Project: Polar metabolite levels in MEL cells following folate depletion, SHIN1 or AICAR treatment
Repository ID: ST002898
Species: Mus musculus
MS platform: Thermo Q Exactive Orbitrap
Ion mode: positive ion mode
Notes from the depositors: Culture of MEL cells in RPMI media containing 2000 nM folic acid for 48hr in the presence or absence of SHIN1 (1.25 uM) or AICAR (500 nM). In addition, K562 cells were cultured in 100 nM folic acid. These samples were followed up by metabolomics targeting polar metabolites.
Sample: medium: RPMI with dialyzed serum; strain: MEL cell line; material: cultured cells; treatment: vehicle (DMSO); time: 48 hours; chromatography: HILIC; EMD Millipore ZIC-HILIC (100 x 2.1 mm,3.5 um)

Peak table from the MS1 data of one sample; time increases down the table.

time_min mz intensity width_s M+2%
2.82 130.086 1.8e6 20 -
2.82 396.114 1.6e6 17 -
2.82 273.072 1.6e6 38 -
2.82 259.043 1.5e6 10 -
2.82 226.091 1.2e6 17 -
2.82 171.069 1.1e6 13 -
2.82 119.079 9.0e5 11 -
2.82 272.075 8.8e5 15 -
2.82 228.098 8.7e5 24 -
2.82 330.066 8.3e5 7 -
2.82 240.050 7.9e5 11 -
2.82 288.083 6.2e5 10 -
2.82 247.045 5.9e5 19 -
2.82 210.076 5.6e5 11 -
2.82 193.059 5.4e5 13 -
2.82 207.050 5.1e5 13 -
2.82 171.067 4.9e5 7 -
2.82 140.071 4.9e5 17 -
2.82 230.139 4.7e5 40 -
2.82 74.060 4.1e5 33 -
2.82 202.108 4.0e5 14 -
2.82 226.180 3.6e5 7 -
2.82 205.082 3.5e5 13 -
2.82 442.137 3.3e5 4 -
2.82 200.103 3.2e5 20 -
2.82 157.050 3.2e5 14 -
2.82 171.017 2.9e5 9 -
2.82 384.114 2.9e5 14 -
2.82 348.326 2.8e5 21 -
2.82 243.061 2.7e5 7 -
2.82 305.304 2.7e5 24 -
2.82 704.580 2.7e5 6 -
2.82 295.054 2.6e5 19 -
2.82 282.109 2.6e5 23 -
2.82 131.034 2.5e5 6 -
2.82 263.088 2.2e5 6 -
2.82 269.027 2.1e5 13 -
2.82 345.093 2.1e5 4 -
2.85 223.093 1.5e6 14 -
2.85 298.097 1.5e6 13 -
2.85 184.061 1.4e6 19 -
2.85 226.035 1.0e6 10 -
2.85 131.082 9.5e5 11 -
2.85 184.024 8.2e5 11 -
2.85 159.029 7.9e5 13 -
2.85 142.050 7.4e5 34 -
2.85 348.093 5.4e5 45 -
2.85 209.066 5.1e5 13 -
2.85 261.080 4.8e5 13 -
2.85 238.092 4.7e5 32 -
2.85 470.132 4.5e5 7 -
2.85 203.067 4.5e5 20 -
2.85 214.083 3.9e5 11 -
2.85 237.061 3.8e5 14 -
2.85 213.124 3.7e5 19 -
2.85 439.137 3.5e5 7 8
2.85 811.604 3.4e5 9 -
2.85 329.070 3.0e5 6 -
2.85 145.050 3.0e5 10 -
2.85 277.056 2.9e5 17 -
2.85 740.522 2.9e5 6 -
2.85 84.620 2.5e5 13 -
2.85 81.394 2.5e5 10 -
2.85 119.034 2.5e5 9 -
2.85 259.202 2.5e5 7 -
2.85 467.133 2.4e5 7 -
2.85 305.135 2.4e5 10 -
2.85 312.093 2.2e5 4 -
2.85 317.098 3.2e5 30 -
2.85 351.104 2.2e5 11 -
2.85 358.208 2.2e5 14 -
2.87 111.055 1.7e6 11 -
2.87 156.066 1.3e6 17 -
2.87 162.088 1.1e6 10 -
2.87 244.022 5.6e5 17 -
2.87 100.039 3.8e5 7 -
2.87 189.040 3.6e5 13 -
2.87 156.030 3.6e5 14 -
2.87 354.120 3.4e5 7 -
2.87 116.034 3.2e5 9 -
2.87 274.056 2.7e5 19 -
2.87 299.105 2.4e5 6 -
2.87 249.108 2.4e5 6 -
2.87 267.091 2.2e5 6 -
2.89 214.099 1.9e6 16 -
2.89 263.076 1.7e6 24 -
2.89 145.061 1.4e6 11 -
2.89 166.061 8.9e5 13 -
2.89 202.181 7.4e5 23 -
2.89 230.085 6.8e5 19 -
2.89 300.070 5.8e5 20 -
2.89 157.054 5.2e5 7 -
2.89 224.067 5.2e5 21 -
2.89 97.076 4.5e5 19 -
2.89 262.112 4.3e5 26 -
2.89 327.066 4.2e5 10 -
2.89 269.076 4.2e5 17 -
2.89 324.093 3.7e5 13 -
2.89 286.311 3.4e5 30 -
2.89 842.663 3.4e5 7 -
2.89 433.107 3.3e5 14 -
2.89 136.062 3.3e5 23 -
2.89 206.988 3.2e5 9 -
2.89 334.094 3.1e5 7 -
2.89 352.088 2.5e5 10 -
2.89 292.029 2.5e5 9 -
2.89 350.125 2.2e5 9 -
2.92 154.050 1.2e6 17 -
2.92 179.043 9.5e5 13 -
2.92 265.108 9.2e5 7 -
2.92 351.121 9.1e5 7 -
2.92 199.080 7.9e5 13 -
2.92 182.093 6.7e5 17 -
2.92 316.084 5.1e5 10 -
2.92 285.059 3.7e5 20 -
2.92 334.077 3.6e5 19 -
2.92 197.056 3.5e5 24 -
2.92 358.061 3.2e5 10 -
2.92 336.093 3.0e5 32 -
2.92 800.617 3.0e5 10 -
2.92 199.181 2.9e5 7 -
2.94 107.024 1.8e6 13 -
2.94 118.050 1.0e6 33 -
2.94 158.045 9.3e5 24 -
2.94 437.122 5.9e5 9 -
2.94 285.089 5.6e5 7 -
2.94 154.098 4.2e5 17 -
2.94 235.108 4.1e5 16 -
2.94 138.075 3.4e5 13 -
2.94 440.121 3.2e5 9 -
2.94 816.645 2.8e5 13 -
2.94 468.116 2.8e5 10 -
2.94 379.099 2.6e5 17 -
2.94 370.078 2.3e5 7 -
2.95 329.098 4.1e5 30 -
2.95 283.110 4.0e5 9 -
2.97 315.083 1.1e6 31 -
2.97 157.055 7.9e5 9 -
2.97 322.114 5.9e5 29 -
2.97 233.077 5.7e5 17 -
2.97 148.051 5.1e5 10 -
2.97 214.091 4.5e5 40 -
2.97 237.049 4.4e5 20 -
2.97 140.035 3.9e5 14 -
2.97 351.109 3.4e5 7 -
2.97 388.088 3.2e5 21 -
2.97 436.125 2.7e5 4 -
2.97 128.046 2.6e5 7 -
2.97 347.109 2.4e5 14 -
2.99 273.108 1.8e6 23 -
2.99 352.105 1.4e6 10 -
2.99 244.043 1.3e6 19 -
2.99 242.114 1.1e6 36 -
2.99 183.040 1.0e6 26 -
2.99 214.119 1.0e6 26 -
2.99 239.088 7.1e5 14 -
2.99 291.119 6.4e5 36 -
2.99 190.017 6.1e5 20 -
2.99 183.077 6.1e5 49 -
2.99 153.030 5.7e5 14 -
2.99 217.071 4.9e5 19 -
2.99 216.070 3.9e5 19 -
2.99 461.349 2.9e5 4 -
2.99 286.104 2.8e5 20 -
2.99 326.108 2.3e5 4 -
2.99 649.634 2.2e5 7 -
3.01 110.035 1.4e6 11 -
3.01 244.082 1.0e6 26 -
3.01 226.046 7.6e5 24 -
3.01 276.072 7.5e5 16 -
3.01 246.061 7.1e5 23 -
3.01 171.040 6.5e5 14 -
3.01 245.066 4.6e5 24 -
3.01 310.114 4.1e5 23 -
3.01 112.039 3.6e5 29 -
3.01 186.060 2.8e5 6 -
3.01 371.090 2.8e5 9 -
3.01 243.061 2.5e5 10 -
3.01 184.097 2.5e5 10 -
3.01 347.120 2.4e5 10 -
3.02 333.006 2.4e5 14 -
3.02 270.061 2.2e5 6 -
3.04 289.056 1.3e6 15 -
3.04 318.080 1.3e6 22 -
3.04 143.082 1.1e6 36 -
3.04 288.071 9.1e5 23 -
3.04 252.108 8.5e5 21 -
3.04 503.133 7.6e5 7 -
3.04 201.051 6.6e5 16 -
3.04 285.108 5.4e5 20 -
3.04 113.023 3.8e5 29 -
3.04 273.120 3.6e5 7 -
3.04 173.132 3.5e5 13 -
3.04 314.181 3.3e5 17 -
3.04 253.082 2.9e5 21 -
3.04 274.104 2.8e5 10 -
3.04 279.091 2.8e5 21 -
3.04 156.079 2.8e5 7 -
3.04 400.072 2.7e5 20 -
3.04 288.136 2.3e5 16 -
